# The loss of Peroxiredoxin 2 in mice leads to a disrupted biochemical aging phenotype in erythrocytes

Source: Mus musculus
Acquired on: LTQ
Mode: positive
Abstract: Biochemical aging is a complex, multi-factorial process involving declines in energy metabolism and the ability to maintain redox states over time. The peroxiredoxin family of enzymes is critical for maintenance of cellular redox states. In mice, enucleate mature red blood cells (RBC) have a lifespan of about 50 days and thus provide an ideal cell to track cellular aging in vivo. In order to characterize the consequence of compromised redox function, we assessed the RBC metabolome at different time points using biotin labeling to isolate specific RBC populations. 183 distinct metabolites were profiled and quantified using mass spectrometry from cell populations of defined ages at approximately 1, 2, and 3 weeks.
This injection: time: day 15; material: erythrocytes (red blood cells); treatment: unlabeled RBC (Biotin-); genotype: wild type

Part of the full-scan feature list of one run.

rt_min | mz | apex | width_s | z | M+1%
5.91 | 730.2 | 1.7e4 | 3 | - | -
5.91 | 734.6 | 1.6e4 | 3 | - | -
5.91 | 551.2 | 1.6e4 | 3 | - | -
5.91 | 506.4 | 1.6e4 | 4 | - | -
5.91 | 711.7 | 1.5e4 | 4 | - | -
5.91 | 724.6 | 1.5e4 | 4 | - | -
5.91 | 879.5 | 1.5e4 | 3 | - | -
5.91 | 291.5 | 1.4e4 | 7 | - | -
5.91 | 637.5 | 1.4e4 | 3 | - | -
5.91 | 720.3 | 1.4e4 | 2 | - | -
5.91 | 688.7 | 1.3e4 | 11 | - | -
5.91 | 249.1 | 1.3e4 | 8 | - | -
5.91 | 339.3 | 1.2e4 | 6 | - | -
5.91 | 783.8 | 9.0e4 | 3 | - | -
5.91 | 205.1 | 6.7e4 | 8 | - | -
5.91 | 217.2 | 3.5e4 | 10 | - | -
5.91 | 172.3 | 3.3e4 | 5 | - | -
5.91 | 774.6 | 3.2e4 | 5 | - | -
5.91 | 436.3 | 3.2e4 | 6 | - | -
5.91 | 464.2 | 3.0e4 | 2 | - | -
5.91 | 519.9 | 2.6e4 | 4 | - | -
5.91 | 381.6 | 2.3e4 | 3 | - | -
5.91 | 179.2 | 2.3e4 | 11 | - | -
5.91 | 635.5 | 2.2e4 | 2 | 1 | 43
5.91 | 892.2 | 2.2e4 | 3 | - | -
5.91 | 296.3 | 2.1e4 | 12 | - | -
5.91 | 251.2 | 1.8e4 | 9 | - | -
5.91 | 646.4 | 1.8e4 | 5 | - | -
5.91 | 914.2 | 1.7e4 | 4 | - | -
5.91 | 679.8 | 1.3e4 | 4 | - | -
5.91 | 752.4 | 1.2e4 | 7 | - | -
5.91 | 593.9 | 1.2e4 | 3 | - | -
5.92 | 387.4 | 7.6e4 | 4 | - | -
5.92 | 777.6 | 5.2e4 | 2 | - | -
5.92 | 776.6 | 4.8e4 | 2 | - | -
5.92 | 160.4 | 4.4e4 | 3 | - | -
5.92 | 371.3 | 3.9e4 | 2 | - | -
5.92 | 209.1 | 3.6e4 | 2 | - | -
5.92 | 705.7 | 3.1e4 | 2 | - | -
5.92 | 887.7 | 2.9e4 | 3 | - | -
5.92 | 182.1 | 2.9e4 | 11 | - | -
5.92 | 926.3 | 2.7e4 | 4 | - | -
5.92 | 899.1 | 1.9e4 | 2 | - | -
5.92 | 912.2 | 1.7e4 | 5 | - | -
5.92 | 482.3 | 1.7e4 | 3 | - | -
5.92 | 889.5 | 1.6e4 | 4 | - | -
5.92 | 483.4 | 1.6e4 | 6 | - | -
5.92 | 381.2 | 1.4e4 | 7 | - | -
5.92 | 712.9 | 1.4e4 | 3 | - | -
5.92 | 572.0 | 1.3e4 | 3 | - | -
5.92 | 144.2 | 1.2e4 | 4 | - | -
5.92 | 644.8 | 3.2e4 | 3 | - | -
5.92 | 386.3 | 2.6e4 | 11 | - | -
5.92 | 421.3 | 2.4e4 | 6 | - | -
5.92 | 328.2 | 2.4e4 | 2 | - | -
5.92 | 479.1 | 1.9e4 | 5 | - | -
5.92 | 955.5 | 1.6e4 | 4 | - | -
5.92 | 332.4 | 1.6e4 | 6 | - | -
5.92 | 311.2 | 1.5e4 | 3 | - | -
5.92 | 141.2 | 1.4e4 | 10 | - | -
5.92 | 719.5 | 1.4e4 | 4 | - | -
5.92 | 870.4 | 1.3e4 | 3 | - | -
5.92 | 540.3 | 1.3e4 | 6 | - | -
5.92 | 263.2 | 1.3e4 | 4 | - | -
5.92 | 684.1 | 1.3e4 | 3 | - | -
5.92 | 914.6 | 1.1e4 | 3 | - | -
5.93 | 770.5 | 4.3e4 | 3 | 1 | 65
5.93 | 792.6 | 3.7e4 | 3 | - | -
5.93 | 435.4 | 3.6e4 | 5 | - | -
5.93 | 791.5 | 2.7e4 | 6 | - | -
5.93 | 174.2 | 2.6e4 | 4 | - | -
5.93 | 188.2 | 2.5e4 | 10 | - | -
5.93 | 876.4 | 2.5e4 | 7 | - | -
5.93 | 536.2 | 2.2e4 | 5 | 1 | 40
5.93 | 211.1 | 2.1e4 | 7 | - | -
5.93 | 903.8 | 2.0e4 | 5 | - | -
5.93 | 556.3 | 1.3e4 | 3 | - | -
5.93 | 342.2 | 1.3e4 | 3 | - | -
5.93 | 238.3 | 1.3e4 | 5 | - | -
5.93 | 465.5 | 1.2e4 | 4 | - | -
5.94 | 180.3 | 9.6e4 | 2 | - | -
5.94 | 206.2 | 4.3e4 | 14 | - | -
5.94 | 338.0 | 2.6e4 | 3 | - | -
5.94 | 469.4 | 2.3e4 | 4 | - | -
5.94 | 192.2 | 2.1e4 | 6 | - | -
5.94 | 155.1 | 1.9e4 | 10 | - | -
5.94 | 232.1 | 1.9e4 | 5 | - | -
5.94 | 335.4 | 1.8e4 | 3 | - | -
5.94 | 485.1 | 1.7e4 | 5 | - | -
5.94 | 874.6 | 1.6e4 | 8 | 1 | 75
5.94 | 247.2 | 1.6e4 | 2 | - | -
5.94 | 662.5 | 1.5e4 | 5 | - | -
5.94 | 295.3 | 1.5e4 | 8 | - | -
5.94 | 134.2 | 1.2e4 | 8 | - | -
5.94 | 866.7 | 1.1e4 | 3 | - | -
5.94 | 350.5 | 1.1e4 | 9 | - | -
5.94 | 196.0 | 4.2e4 | 17 | - | -
5.94 | 793.7 | 3.5e4 | 5 | - | -
5.94 | 246.2 | 3.2e4 | 5 | - | -
5.94 | 823.6 | 2.3e4 | 2 | - | -
5.94 | 780.6 | 2.3e4 | 3 | - | -
5.94 | 213.1 | 2.2e4 | 22 | - | -
5.94 | 312.4 | 1.9e4 | 5 | - | -
5.94 | 897.7 | 1.8e4 | 3 | - | -
5.94 | 496.0 | 1.8e4 | 5 | - | -
5.94 | 248.2 | 1.6e4 | 6 | - | -
5.94 | 178.2 | 1.6e4 | 9 | - | -
5.94 | 316.3 | 1.5e4 | 6 | - | -
5.94 | 958.5 | 1.5e4 | 5 | - | -
5.94 | 680.5 | 1.3e4 | 4 | - | -
5.94 | 861.5 | 1.3e4 | 5 | - | -
5.95 | 859.5 | 2.8e4 | 4 | - | -
5.95 | 163.1 | 2.4e4 | 10 | - | -
5.95 | 124.1 | 2.3e4 | 7 | - | -
5.95 | 634.9 | 2.0e4 | 2 | - | -
5.95 | 663.9 | 1.9e4 | 2 | - | -
5.95 | 318.2 | 1.2e4 | 5 | - | -
5.96 | 643.2 | 3.6e4 | 5 | - | -
5.96 | 234.2 | 3.1e4 | 5 | - | -
5.96 | 224.2 | 2.5e4 | 18 | - | -
5.96 | 957.9 | 2.1e4 | 4 | - | -
5.96 | 190.2 | 2.0e4 | 7 | - | -
5.96 | 633.5 | 1.5e4 | 4 | - | -
5.96 | 956.6 | 1.4e4 | 6 | - | -
5.96 | 221.2 | 1.3e4 | 4 | - | -
5.96 | 327.0 | 1.3e4 | 2 | - | -
5.97 | 546.1 | 5.5e4 | 4 | - | -
5.97 | 202.1 | 4.5e4 | 5 | - | -
5.97 | 844.4 | 4.2e4 | 4 | - | -
5.97 | 189.2 | 3.3e4 | 11 | - | -
5.97 | 389.4 | 3.1e4 | 2 | - | -
5.97 | 925.7 | 2.8e4 | 3 | - | -
5.97 | 187.0 | 2.6e4 | 2 | - | -
5.97 | 230.2 | 2.2e4 | 8 | - | -
5.97 | 216.1 | 1.7e4 | 4 | - | -
5.97 | 286.3 | 1.1e4 | 2 | - | -
5.97 | 274.2 | 1.1e4 | 5 | - | -
5.97 | 835.5 | 6.2e4 | 9 | - | -
5.97 | 383.4 | 5.1e4 | 7 | - | -
5.97 | 547.3 | 4.0e4 | 5 | - | -
5.97 | 194.3 | 3.3e4 | 2 | - | -
5.97 | 223.1 | 3.0e4 | 7 | - | -
5.97 | 928.1 | 2.0e4 | 2 | - | -
5.98 | 338.4 | 9.5e4 | 2 | 1 | 23
5.98 | 783.5 | 7.5e4 | 3 | - | -
5.98 | 731.8 | 7.0e4 | 2 | - | -
5.98 | 656.5 | 1.5e4 | 3 | - | -
5.99 | 790.6 | 9.7e4 | 8 | - | -
5.99 | 782.6 | 4.7e4 | 5 | - | -
5.99 | 427.1 | 3.9e4 | 2 | - | -
5.99 | 730.8 | 2.4e4 | 3 | - | -
5.99 | 611.2 | 1.8e4 | 4 | - | -
5.99 | 265.2 | 1.3e4 | 7 | - | -
5.99 | 253.0 | 1.1e4 | 2 | - | -
5.99 | 495.6 | 9.3e4 | 2 | - | -
5.99 | 796.4 | 8.6e4 | 3 | - | -
5.99 | 426.1 | 7.4e4 | 8 | - | -
5.99 | 497.1 | 4.5e4 | 3 | - | -
5.99 | 822.5 | 3.2e4 | 2 | - | -
5.99 | 847.5 | 2.2e4 | 3 | - | -
6.00 | 620.4 | 7.8e4 | 3 | 1 | 59
6.00 | 566.6 | 2.7e4 | 3 | - | -
6.00 | 661.8 | 2.6e4 | 3 | - | -
6.00 | 916.1 | 1.5e4 | 2 | - | -
6.01 | 797.5 | 7.6e4 | 3 | - | -
6.01 | 468.1 | 5.2e4 | 3 | - | -
6.01 | 440.2 | 4.9e4 | 8 | - | -
6.01 | 494.4 | 3.6e4 | 6 | - | -
6.01 | 530.4 | 2.4e4 | 5 | - | -
6.01 | 771.8 | 2.2e4 | 3 | - | -
6.01 | 821.7 | 3.9e4 | 4 | - | -
6.01 | 524.0 | 3.5e4 | 5 | - | -
6.01 | 526.1 | 2.5e4 | 3 | - | -
6.01 | 846.6 | 1.9e4 | 4 | - | -
6.01 | 414.4 | 1.7e4 | 4 | - | -
6.01 | 480.3 | 1.4e4 | 4 | - | -
6.01 | 873.3 | 1.1e4 | 5 | - | -
6.02 | 495.2 | 4.9e4 | 3 | - | -
6.02 | 529.5 | 2.8e4 | 6 | - | -
6.02 | 525.0 | 2.3e4 | 6 | - | -
6.02 | 841.5 | 2.1e4 | 6 | - | -
6.03 | 759.0 | 4.5e4 | 4 | - | -
6.03 | 511.8 | 4.2e4 | 5 | - | -
6.03 | 829.8 | 3.8e4 | 5 | - | -
6.03 | 834.0 | 3.6e4 | 2 | - | -
6.03 | 364.4 | 3.0e4 | 4 | - | -
6.03 | 289.2 | 1.5e4 | 6 | - | -
6.04 | 512.3 | 7.6e4 | 2 | - | -
6.04 | 757.6 | 2.1e4 | 3 | - | -
6.04 | 517.7 | 1.6e4 | 4 | - | -
6.04 | 842.6 | 1.3e4 | 3 | - | -
6.05 | 798.3 | 3.1e4 | 5 | - | -
6.05 | 795.6 | 1.8e4 | 5 | - | -
6.06 | 441.4 | 2.5e4 | 3 | - | -
6.06 | 845.5 | 2.1e4 | 7 | - | -
6.06 | 848.2 | 1.9e4 | 3 | - | -
6.06 | 527.2 | 1.8e4 | 3 | - | -
6.06 | 662.6 | 1.7e4 | 3 | - | -
6.06 | 758.5 | 1.7e4 | 3 | - | -
6.06 | 123.1 | 1.2e4 | 2 | - | -
